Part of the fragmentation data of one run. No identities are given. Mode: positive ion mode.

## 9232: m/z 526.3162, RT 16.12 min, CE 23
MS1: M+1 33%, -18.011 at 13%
|Peak|mass|Height %|
|:-:|:-:|:-:|
|1|441.2242|100|
|2|327.2012|49|
|3|107.9670|34|
|4|103.8018|18|
|5|124.5780|18|
|6|64.7464|17|
|7|63.2003|16|
|8|138.2882|16|
|9|87.4016|15|
|10|112.2466|15|

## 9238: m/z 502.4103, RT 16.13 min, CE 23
|Peak|mass|Height %|
|:-:|:-:|:-:|
|1|299.0619|100|
|2|415.0377|65|
|3|281.0509|33|
|4|186.9664|29|
|5|281.1620|27|
|6|185.8589|26|
|7|181.0327|26|
|8|326.2260|25|
|9|103.9955|23|

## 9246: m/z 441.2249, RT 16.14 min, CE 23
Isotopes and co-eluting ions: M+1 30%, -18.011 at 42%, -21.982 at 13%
|Peak|mass|Height %|
|:-:|:-:|:-:|
|1|441.2243|100|
|2|441.2972|7|

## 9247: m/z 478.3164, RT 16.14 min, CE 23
|Peak|mass|Height %|
|:-:|:-:|:-:|
|1|287.9367|100|
|2|324.0661|80|
|3|89.9103|79|
|4|66.0823|78|
|5|90.0375|76|
|6|327.8110|74|
|7|226.9916|71|
|8|315.8099|69|
|9|59.0533|67|

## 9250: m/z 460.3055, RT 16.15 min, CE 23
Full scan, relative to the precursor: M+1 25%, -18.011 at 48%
|Peak|mass|Height %|
|:-:|:-:|:-:|
|1|460.3047|100|
|2|230.2756|79|
|3|137.0304|78|
|4|365.3793|78|
|5|73.0471|74|
|6|227.9514|69|
|7|228.1606|68|

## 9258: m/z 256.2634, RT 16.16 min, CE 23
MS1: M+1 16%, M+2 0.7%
|Peak|mass|Height %|
|:-:|:-:|:-:|
|1|256.2632|100|
|2|256.1857|1|

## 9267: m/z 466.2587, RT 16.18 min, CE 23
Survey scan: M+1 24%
|Peak|mass|Height %|
|:-:|:-:|:-:|
|1|107.9668|100|
|2|381.1672|77|
|3|81.9713|36|

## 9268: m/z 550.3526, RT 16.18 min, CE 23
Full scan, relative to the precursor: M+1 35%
|Peak|mass|Height %|
|:-:|:-:|:-:|
|1|120.9587|100|
|2|111.0085|99|
|3|62.8934|88|
|4|98.0793|82|

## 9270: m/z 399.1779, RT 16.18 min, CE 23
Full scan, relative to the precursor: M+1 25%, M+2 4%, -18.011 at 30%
|Peak|mass|Height %|
|:-:|:-:|:-:|
|1|399.1775|100|
|2|134.1175|1|
|3|116.1069|1|
|4|380.3516|1|

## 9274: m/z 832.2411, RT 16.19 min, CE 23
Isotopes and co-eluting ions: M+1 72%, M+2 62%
|Peak|mass|Height %|
|:-:|:-:|:-:|
|1|355.0696|100|
|2|299.0629|29|
|3|221.0850|18|
|4|429.0906|15|
|5|281.0521|15|
|6|239.0954|14|
|7|415.0370|12|
|8|167.0559|9|
|9|225.0431|9|
|10|302.0181|9|
|11|163.0151|8|
|12|793.4405|8|
|13|136.9812|7|

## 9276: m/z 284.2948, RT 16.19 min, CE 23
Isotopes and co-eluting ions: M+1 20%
|Peak|mass|Height %|
|:-:|:-:|:-:|
|1|284.2945|100|

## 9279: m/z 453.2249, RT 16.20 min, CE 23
|Peak|mass|Height %|
|:-:|:-:|:-:|
|1|453.2245|100|
|2|81.0699|8|
|3|155.1428|6|
|4|95.0854|4|
|5|183.1741|3|
|6|130.8931|2|
|7|58.0070|2|
|8|107.8603|2|

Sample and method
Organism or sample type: Homo sapiens
Instrument: Thermo Orbitrap Exploris 240
Study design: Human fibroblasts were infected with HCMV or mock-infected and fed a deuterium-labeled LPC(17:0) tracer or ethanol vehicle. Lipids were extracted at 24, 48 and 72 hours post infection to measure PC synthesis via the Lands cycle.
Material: cultured fibroblast cells
Time: 24 hours post infection
Treatment: mock infection
Strain: HFF-hTERT fibroblasts
Title: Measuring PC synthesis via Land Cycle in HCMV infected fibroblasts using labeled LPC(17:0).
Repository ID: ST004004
